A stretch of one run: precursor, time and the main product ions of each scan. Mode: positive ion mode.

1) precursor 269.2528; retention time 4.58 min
peak_mz | Abund
113.0571 | 91
149.1319 | 88
161.1321 | 62
223.0723 | 72
251.1036 | 45
253.1318 | 100

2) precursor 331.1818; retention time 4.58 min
peak_mz | Abund
95.0802 | 25
118.9653 | 86
127.1108 | 58
155.1066 | 40
159.1170 | 42
163.0821 | 44
173.0622 | 29
181.0078 | 60
183.0642 | 44
184.0583 | 78
187.0733 | 31
196.9829 | 47
197.1356 | 32
199.1111 | 27
203.1061 | 100
208.0874 | 49
215.1522 | 32
243.1676 | 29
253.1183 | 50
259.2046 | 41
269.1831 | 46
273.1237 | 33
287.1917 | 90
289.1359 | 30
303.1955 | 85
313.1832 | 38
314.1287 | 49
315.1899 | 32
329.2065 | 46

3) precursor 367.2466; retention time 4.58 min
peak_mz | Abund
122.0963 | 79
169.0830 | 59
175.1102 | 83
185.1335 | 93
191.1140 | 71
217.1221 | 79
217.1579 | 75
221.1322 | 96
226.0793 | 78
227.1475 | 63
231.1353 | 45
233.1479 | 54
257.1906 | 63
268.1722 | 90
283.1201 | 59
286.1829 | 68
296.1745 | 44
306.1800 | 50
308.8711 | 66
311.2697 | 53
319.1787 | 49
320.1431 | 80
323.1512 | 46
331.1949 | 60
333.2077 | 75
347.1866 | 100
349.2019 | 45
350.1787 | 72
350.2382 | 64
365.1684 | 32

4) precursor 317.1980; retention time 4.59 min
peak_mz | Abund
97.1013 | 28
121.1001 | 31
123.1150 | 21
130.0502 | 8
131.0822 | 29
139.1137 | 22
145.1012 | 29
147.1136 | 19
148.0804 | 26
187.1486 | 22
189.1234 | 17
191.0726 | 29
199.1234 | 31
204.1429 | 11
211.1497 | 39
213.1560 | 17
215.1438 | 100
216.1469 | 39
221.1323 | 26
229.1610 | 18
233.1268 | 7
239.1486 | 6
243.2089 | 29
253.1977 | 91
255.2076 | 18
261.1505 | 28
261.2380 | 21
271.2087 | 89
283.2255 | 17
288.2498 | 12
297.0707 | 28
299.1938 | 37
300.2002 | 16
301.2422 | 24
315.1910 | 35
315.3027 | 9

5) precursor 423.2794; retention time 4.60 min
peak_mz | Abund
95.0816 | 4
183.1738 | 6
184.0735 | 4
209.1926 | 2
217.1237 | 5
240.1649 | 4
240.2300 | 100
241.2335 | 17
254.2041 | 4
270.2405 | 3
295.1973 | 3
302.1305 | 2
309.2011 | 3
325.2878 | 4
331.2138 | 3
349.0418 | 3
357.2139 | 2
359.2211 | 2
361.1922 | 3
365.2799 | 3
366.2813 | 3
368.6780 | 3
407.3344 | 2

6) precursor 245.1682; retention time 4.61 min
peak_mz | Abund
111.0782 | 17
168.0957 | 53
173.1349 | 100
181.1639 | 61
204.9695 | 58
222.9508 | 34
226.2124 | 47
227.1640 | 72
228.1701 | 71
237.0196 | 45

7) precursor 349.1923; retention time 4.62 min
peak_mz | Abund
87.0412 | 4
100.1083 | 4
139.0717 | 4
153.1276 | 4
159.1078 | 6
161.1280 | 4
167.1136 | 5
168.0895 | 4
173.1273 | 10
185.1367 | 10
198.1415 | 4
201.1288 | 5
201.9745 | 5
225.1863 | 4
233.1291 | 4
242.2516 | 5
243.2075 | 19
259.1258 | 5
259.1805 | 4
259.2050 | 6
269.1682 | 4
282.1302 | 5
287.2003 | 7
287.2251 | 5
289.2080 | 8
293.1528 | 4
303.1926 | 5
305.2147 | 5
307.1099 | 4
311.1648 | 6
321.1164 | 5
329.1765 | 4
330.1974 | 5
331.1955 | 6
333.2079 | 100
334.2103 | 4

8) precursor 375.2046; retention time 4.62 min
peak_mz | Abund
208.1160 | 20
215.1273 | 11
267.1940 | 15
281.0818 | 8
295.1944 | 10
297.1924 | 13
330.2108 | 13
331.1577 | 10
333.1024 | 14
373.0207 | 11
373.1978 | 100
373.2666 | 18
373.4062 | 8

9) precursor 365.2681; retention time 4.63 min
peak_mz | Abund
93.0657 | 15
95.0800 | 13
126.0513 | 8
147.0739 | 12
151.0977 | 7
153.0773 | 9
155.0826 | 12
157.1250 | 12
160.1254 | 12
188.0827 | 10
215.1127 | 9
217.1617 | 14
225.0184 | 12
240.2343 | 52
241.2335 | 8
250.1478 | 12
252.1238 | 18
262.2139 | 53
262.2446 | 8
263.2103 | 9
264.2183 | 10
265.1158 | 9
277.1392 | 11
304.0956 | 9
305.1813 | 8
307.2695 | 100
308.2617 | 11
317.2015 | 7
319.1898 | 10
321.2059 | 10
331.1909 | 7
343.1809 | 10
345.1721 | 14
347.1942 | 10
363.2465 | 8
363.2940 | 9

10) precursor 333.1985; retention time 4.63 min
peak_mz | Abund
97.0665 | 13
113.0928 | 11
149.1331 | 11
151.0783 | 11
171.1172 | 11
173.1295 | 23
174.1357 | 10
179.1068 | 11
189.1673 | 7
215.1480 | 11
215.1849 | 9
217.1581 | 8
217.1776 | 7
219.1386 | 10
228.1608 | 9
228.1776 | 7
238.1724 | 10
241.1244 | 9
241.1980 | 11
242.1933 | 11
245.1492 | 7
257.1904 | 8
259.1997 | 17
263.1640 | 23
264.1658 | 7
269.1483 | 10
272.0231 | 8
273.2607 | 10
287.1951 | 17
288.2123 | 13
289.2182 | 16
305.2064 | 7
307.2105 | 7
315.1830 | 15
322.6701 | 11
333.2011 | 100

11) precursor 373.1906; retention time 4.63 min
peak_mz | Abund
121.1040 | 82
130.0827 | 57
143.0808 | 71
187.0727 | 23
233.0683 | 57
241.2293 | 100
243.0626 | 73
283.1152 | 73
318.9814 | 19
371.1791 | 39
371.2256 | 84
371.2640 | 92

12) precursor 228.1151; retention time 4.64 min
peak_mz | Abund
114.9687 | 75
120.0720 | 45
153.0901 | 59
175.1505 | 100
210.1549 | 64
211.1724 | 40

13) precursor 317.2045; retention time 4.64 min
peak_mz | Abund
79.9327 | 15
109.0929 | 8
123.0895 | 39
145.0986 | 28
151.1124 | 27
160.0843 | 25
163.1179 | 35
171.1162 | 24
183.1130 | 20
190.1294 | 20
192.1038 | 22
199.1468 | 19
213.1263 | 25
225.1332 | 15
233.0694 | 17
233.1505 | 10
243.1278 | 23
243.1786 | 20
243.2130 | 35
253.1994 | 43
256.1162 | 14
256.1898 | 22
260.1173 | 20
261.1555 | 28
263.8550 | 20
271.2086 | 100
272.2081 | 25
273.1419 | 16
273.2249 | 50
275.0342 | 6
282.1981 | 26
299.1982 | 30
300.2075 | 18
301.2173 | 11
315.1544 | 21
315.1964 | 21

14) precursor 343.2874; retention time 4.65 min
peak_mz | Abund
240.2319 | 100
241.2349 | 14

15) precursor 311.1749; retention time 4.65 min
peak_mz | Abund
169.1932 | 38
187.9954 | 48
197.2224 | 40
212.8406 | 66
282.1642 | 16
309.1265 | 100
309.2035 | 41
309.2711 | 37

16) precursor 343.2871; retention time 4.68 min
peak_mz | Abund
95.9963 | 6
107.0489 | 7
113.1398 | 4
176.0778 | 5
205.0549 | 4
226.2138 | 16
228.1259 | 6
235.1219 | 5
240.2314 | 100
241.2395 | 20
298.1818 | 3
299.1587 | 3
301.1740 | 5
305.1984 | 2
319.1800 | 6
327.1894 | 8
341.2411 | 3
341.2670 | 3

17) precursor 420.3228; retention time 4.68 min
peak_mz | Abund
167.9091 | 71
171.1364 | 79
190.1123 | 85
205.1471 | 65
270.2441 | 53
291.2094 | 44
301.2888 | 59
303.1484 | 55
313.1816 | 46
331.2224 | 49
340.3116 | 67
359.2124 | 100
381.2177 | 72
397.1469 | 66
417.3768 | 62

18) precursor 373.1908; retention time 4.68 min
peak_mz | Abund
109.0986 | 100
125.0939 | 95
160.9898 | 44
215.1039 | 66
244.2098 | 64
271.2065 | 54
286.0274 | 17
286.1136 | 78
295.1799 | 29
321.2623 | 87
355.1843 | 75
355.2649 | 43
356.4254 | 29
358.1673 | 36
367.1175 | 76
371.2538 | 60

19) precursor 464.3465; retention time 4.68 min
peak_mz | Abund
120.0879 | 20
143.1048 | 33
146.0788 | 100
147.1005 | 22
184.1052 | 27
189.1287 | 28
190.1035 | 27
191.0963 | 25
206.1375 | 23
220.1507 | 26
221.1061 | 23
234.1309 | 34
242.0456 | 27
250.1582 | 41
251.1621 | 39
253.1954 | 28
256.2248 | 19
268.2299 | 38
270.2387 | 59
271.2407 | 53
285.1218 | 25
288.2429 | 18
296.1649 | 56
315.0955 | 19
330.2958 | 29
344.1944 | 25
358.2895 | 23
360.1499 | 22
385.2345 | 22
403.1764 | 25
423.1742 | 18
425.1949 | 27
449.2430 | 33
461.2828 | 24
462.3165 | 24
462.3799 | 23

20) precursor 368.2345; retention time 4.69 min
peak_mz | Abund
95.0853 | 33
109.0599 | 43
129.0656 | 55
133.0820 | 32
159.1152 | 52
167.1067 | 67
169.1791 | 5
183.1146 | 40
195.1204 | 40
248.1031 | 23
258.1912 | 42
269.1848 | 47
275.2058 | 46
285.1860 | 52
287.2141 | 31
303.2173 | 6
314.1813 | 33
318.2012 | 60
321.1453 | 26
321.2024 | 100
326.0207 | 27
328.7303 | 18
331.1871 | 28
334.2028 | 24
345.1612 | 40
349.1954 | 50
350.1177 | 21
351.2277 | 24
366.1609 | 36
366.2465 | 32

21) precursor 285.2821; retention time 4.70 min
peak_mz | Abund
131.0822 | 10
137.0282 | 8
157.1218 | 11
181.0239 | 9
209.1508 | 7
228.1202 | 9
240.2314 | 100
240.9082 | 7
241.2349 | 18
265.9604 | 3
266.1790 | 11
267.1612 | 8
267.1837 | 8

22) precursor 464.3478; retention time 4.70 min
peak_mz | Abund
86.0859 | 24
89.0572 | 29
118.0918 | 9
146.0778 | 68
188.0731 | 10
219.1701 | 34
227.2030 | 46
250.1646 | 100
254.2131 | 22
270.2167 | 34
270.2529 | 28
273.2396 | 31
286.0025 | 52
290.0086 | 24
296.1654 | 74
302.7268 | 19
306.0797 | 21
349.1421 | 30
355.1649 | 32
367.1280 | 7
371.1328 | 26
374.3360 | 39
375.1808 | 18
385.8031 | 20
400.1313 | 10
405.0932 | 17
420.3327 | 25
422.2993 | 23
424.0647 | 24
425.1277 | 41
435.2634 | 27
440.1813 | 32
441.2085 | 30
448.8966 | 21
458.2915 | 23

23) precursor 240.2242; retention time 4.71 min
peak_mz | Abund
153.9956 | 58
199.1177 | 82
221.1504 | 100

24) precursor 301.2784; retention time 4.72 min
peak_mz | Abund
183.1697 | 2
240.2320 | 100
241.2362 | 13

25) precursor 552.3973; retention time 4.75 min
peak_mz | Abund
89.0606 | 43
101.0620 | 50
103.0726 | 66
131.0710 | 54
146.0823 | 100
173.1050 | 58
185.0520 | 43
191.1289 | 59
213.1092 | 42
229.1259 | 51
233.2290 | 48
249.1436 | 59
282.7729 | 65
283.1639 | 50
307.2034 | 56
312.2164 | 45
338.2210 | 88
359.2157 | 99
367.2162 | 90
369.1436 | 48
388.2974 | 44
393.2106 | 44
465.3225 | 46
474.0969 | 43
479.2015 | 42
496.2360 | 62
510.9882 | 52
516.0655 | 52
517.2176 | 49
519.2803 | 46
529.0206 | 40
534.3214 | 44
540.5104 | 59
545.2571 | 44
550.2812 | 55
550.3818 | 48

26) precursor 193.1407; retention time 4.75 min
peak_mz | Abund
82.0650 | 40
83.0732 | 100
84.0777 | 35
88.1060 | 3
96.0372 | 16
105.0674 | 20
110.0947 | 4
135.0453 | 28
138.1093 | 16
138.1273 | 64
139.1379 | 19

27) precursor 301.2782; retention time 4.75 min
peak_mz | Abund
89.0587 | 12
93.0639 | 18
104.0263 | 7
147.1164 | 8
172.1205 | 10
173.1280 | 7
174.1426 | 12
177.0820 | 11
183.1772 | 10
186.1395 | 8
193.1213 | 3
197.1324 | 12
217.1218 | 5
217.1526 | 12
226.2100 | 12
227.1041 | 9
231.1329 | 9
239.1863 | 7
240.2305 | 100
241.2356 | 10
244.1480 | 9
245.1634 | 14
299.2014 | 6

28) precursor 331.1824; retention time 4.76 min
peak_mz | Abund
121.0302 | 53
149.0585 | 76
157.0977 | 87
165.1342 | 68
188.1313 | 91
193.0259 | 49
193.0518 | 89
199.1434 | 61
200.0190 | 42
203.1023 | 54
209.1436 | 92
211.1000 | 58
227.1008 | 91
240.2154 | 59
250.0686 | 78
254.2030 | 85
267.1740 | 84
269.1861 | 98
270.2439 | 100
273.9893 | 79
283.8369 | 39
285.1841 | 91
287.1693 | 59
288.3490 | 12
288.8712 | 90
294.2036 | 41
304.2304 | 25
308.9967 | 54
311.1541 | 44
315.1944 | 60
315.2275 | 84
329.1650 | 46
329.1779 | 57

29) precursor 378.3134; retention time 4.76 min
peak_mz | Abund
159.0614 | 9
200.0868 | 7
205.1374 | 10
206.1343 | 2
210.1256 | 8
213.9276 | 9
242.2504 | 17
243.2535 | 8
246.2438 | 7
247.1324 | 7
253.1571 | 18
263.2345 | 5
269.0650 | 5
270.2790 | 9
288.3295 | 2
313.1962 | 6
321.2206 | 6
327.1477 | 16
330.2931 | 8
342.1767 | 5
345.0005 | 5
360.3003 | 8
376.2372 | 8
376.2943 | 2
378.3179 | 100

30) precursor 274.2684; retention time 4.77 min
peak_mz | Abund
99.9857 | 48
185.1320 | 27
208.0965 | 34
212.2334 | 100
224.0199 | 49
256.2075 | 43
256.2627 | 40
257.2665 | 13
259.1070 | 16
272.2612 | 47

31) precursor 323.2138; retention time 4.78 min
peak_mz | Abund
95.0835 | 4
99.0800 | 7
113.0936 | 5
121.0992 | 8
127.1158 | 4
137.0585 | 5
157.1046 | 6
159.1153 | 12
161.1316 | 22
163.1469 | 4
169.1213 | 8
171.1185 | 9
173.0342 | 4
173.1315 | 78
174.1373 | 8
177.1268 | 5
179.1321 | 4
192.1455 | 5
193.1177 | 4
205.1260 | 4
237.1510 | 4
241.1950 | 13
242.1985 | 6
243.2097 | 4
259.2043 | 100
260.2103 | 25
261.2227 | 4
275.1953 | 5
277.2152 | 22
278.2127 | 4
286.1892 | 9
287.2028 | 25
288.2136 | 4
305.2076 | 26
306.2204 | 4
321.3092 | 5

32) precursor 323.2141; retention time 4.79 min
peak_mz | Abund
95.0879 | 3
113.0950 | 4
119.0829 | 3
121.0989 | 6
135.1172 | 3
145.1019 | 3
157.1006 | 7
161.1271 | 3
164.1165 | 2
171.1126 | 2
173.1319 | 58
174.1330 | 12
185.1365 | 4
191.1402 | 5
199.1489 | 2
213.1585 | 2
219.1347 | 3
231.1957 | 2
231.2107 | 2
237.1506 | 6
241.1914 | 12
242.1959 | 6
259.2053 | 100
260.2074 | 15
263.1658 | 3
269.1877 | 2
277.2159 | 21
278.2146 | 3
285.1839 | 2
287.2013 | 21
288.2051 | 4
305.2098 | 40
306.2124 | 3
307.1864 | 2
321.2253 | 5

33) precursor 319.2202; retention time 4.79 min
peak_mz | Abund
109.0998 | 12
123.1226 | 5
133.1030 | 8
135.1181 | 5
148.1278 | 6
151.1082 | 8
165.1275 | 9
173.1339 | 6
179.1062 | 6
181.0842 | 4
193.1187 | 26
194.1281 | 9
195.1041 | 6
199.1460 | 13
205.1175 | 5
212.2359 | 7
217.1179 | 7
217.1590 | 7
241.1912 | 12
245.1523 | 8
245.2298 | 6
246.1597 | 5
255.2113 | 37
256.2138 | 13
263.1732 | 10
271.2032 | 5
273.1909 | 11
273.2226 | 100
273.2991 | 5
274.2252 | 18
283.2062 | 5
286.1960 | 6
291.2267 | 5
301.2170 | 71
302.2170 | 22
303.2194 | 5

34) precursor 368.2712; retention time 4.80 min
peak_mz | Abund
101.0566 | 29
119.0479 | 32
119.0733 | 26
133.0975 | 27
142.0174 | 27
147.1165 | 21
163.0744 | 44
167.0982 | 100
168.1061 | 31
170.1078 | 5
173.1311 | 31
176.1156 | 32
187.1456 | 29
257.1850 | 21
259.1989 | 25
271.2020 | 35
274.2384 | 17
285.1880 | 27
287.2153 | 34
294.2104 | 32
303.1912 | 82
307.2184 | 22
316.2213 | 29
319.0333 | 18
321.2084 | 19
321.3744 | 32
322.1390 | 29
328.1128 | 34
331.1960 | 33
343.8199 | 26
351.2142 | 36
353.2497 | 30
357.1866 | 30

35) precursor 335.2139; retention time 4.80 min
peak_mz | Abund
81.0577 | 19
95.0852 | 19
107.0759 | 21
121.0987 | 26
123.1122 | 22
127.1099 | 21
135.1147 | 39
151.1420 | 17
163.1126 | 19
185.1603 | 26
187.1429 | 17
191.1441 | 20
203.1260 | 25
210.1371 | 17
218.8443 | 19
221.1291 | 18
231.1654 | 19
243.1716 | 20
245.2245 | 33
249.1886 | 27
253.1635 | 19
253.1810 | 19
255.2084 | 32
271.2016 | 72
272.2253 | 20
273.2213 | 68
279.3018 | 19
289.2150 | 51
291.2325 | 35
301.2207 | 32
311.0347 | 17
316.1949 | 24
317.2182 | 62
319.2264 | 100
320.2094 | 22
320.2373 | 17

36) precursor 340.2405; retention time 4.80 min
peak_mz | Abund
143.1405 | 10
161.1290 | 12
173.1329 | 22
173.1491 | 14
174.1372 | 13
177.0838 | 12
199.1428 | 10
219.1339 | 12
237.1502 | 11
238.2589 | 12
240.2296 | 15
241.1918 | 13
245.2764 | 7
246.2285 | 14
258.2259 | 18
259.2046 | 56
261.2179 | 14
282.1674 | 10
287.2030 | 17
289.1396 | 8
291.2313 | 11
292.2314 | 22
303.1866 | 10
303.2139 | 7
305.2095 | 12
305.2772 | 15
305.9906 | 7
312.1557 | 11
320.3599 | 11
321.2468 | 16
322.3711 | 6
323.2215 | 100
324.2249 | 11
325.2218 | 13
338.1085 | 11
338.2380 | 16

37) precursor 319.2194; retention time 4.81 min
peak_mz | Abund
105.0696 | 12
109.0999 | 10
123.1166 | 9
133.1040 | 9
147.1167 | 8
149.1318 | 9
151.1065 | 9
153.0908 | 12
163.1140 | 10
175.1160 | 10
175.1437 | 7
185.1412 | 9
191.1462 | 11
193.1239 | 21
199.1481 | 26
211.1284 | 6
212.2413 | 8
215.1426 | 7
215.1810 | 9
241.1973 | 8
245.1550 | 8
245.1897 | 7
245.2254 | 11
255.2118 | 71
256.2130 | 10
257.1857 | 8
261.1564 | 7
271.2052 | 8
273.2220 | 100
274.2193 | 20
274.2422 | 17
277.8641 | 7
299.1619 | 7
301.2183 | 74
302.2195 | 16
317.2191 | 8

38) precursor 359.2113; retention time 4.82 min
peak_mz | Abund
134.0937 | 10
138.0397 | 12
177.1232 | 11
217.1947 | 10
226.2173 | 14
235.1401 | 11
240.0903 | 5
240.2301 | 100
241.2357 | 20
243.0276 | 6
255.2090 | 5
277.2497 | 7
281.8585 | 7
288.2747 | 12
299.1711 | 7
301.3077 | 15
307.1522 | 12
317.0833 | 9
321.2109 | 10
323.1979 | 23
324.1869 | 2
341.1876 | 6
341.2110 | 12
357.2057 | 32
357.2681 | 6

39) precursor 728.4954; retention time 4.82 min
peak_mz | Abund
116.0706 | 54
148.1254 | 76
150.0268 | 75
164.1039 | 45
206.0603 | 100
226.2481 | 56
230.1429 | 41
234.1283 | 45
271.2372 | 85
272.2591 | 63
276.1837 | 46
288.0767 | 44
294.2380 | 75
295.2465 | 40
347.2196 | 92
366.2143 | 49
383.1856 | 46
385.0884 | 41
389.1966 | 76
394.1974 | 48
424.1710 | 50
432.3643 | 51
437.3043 | 45
457.2029 | 42
505.2704 | 75
545.1367 | 44
548.2520 | 48
587.9418 | 44
600.7725 | 55
614.3340 | 55
653.2244 | 39
666.9992 | 45
684.4999 | 53
719.0649 | 89
722.3449 | 52
725.4766 | 64

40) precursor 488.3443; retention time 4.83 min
peak_mz | Abund
87.0404 | 59
89.0640 | 64
103.0984 | 46
133.0782 | 67
133.0982 | 53
135.0823 | 65
137.1331 | 37
159.0392 | 53
177.1231 | 63
194.1393 | 45
194.8749 | 36
207.1100 | 47
217.1222 | 43
235.1568 | 40
257.0497 | 41
275.1672 | 48
283.1747 | 38
317.2148 | 35
320.1658 | 100
351.1848 | 39
388.1792 | 40
398.2881 | 45
401.2553 | 45
401.3083 | 41
416.2487 | 76
424.2732 | 44
445.1685 | 44
449.0524 | 42
450.2586 | 40
453.1679 | 46
461.2087 | 58
466.2357 | 45
473.1463 | 44
485.2557 | 41
485.7889 | 35
486.3280 | 65

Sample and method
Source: Homo sapiens
Instrument: maXis
Preparation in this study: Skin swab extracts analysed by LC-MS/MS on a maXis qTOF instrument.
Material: skin swab extract
Dataset: skin swabs
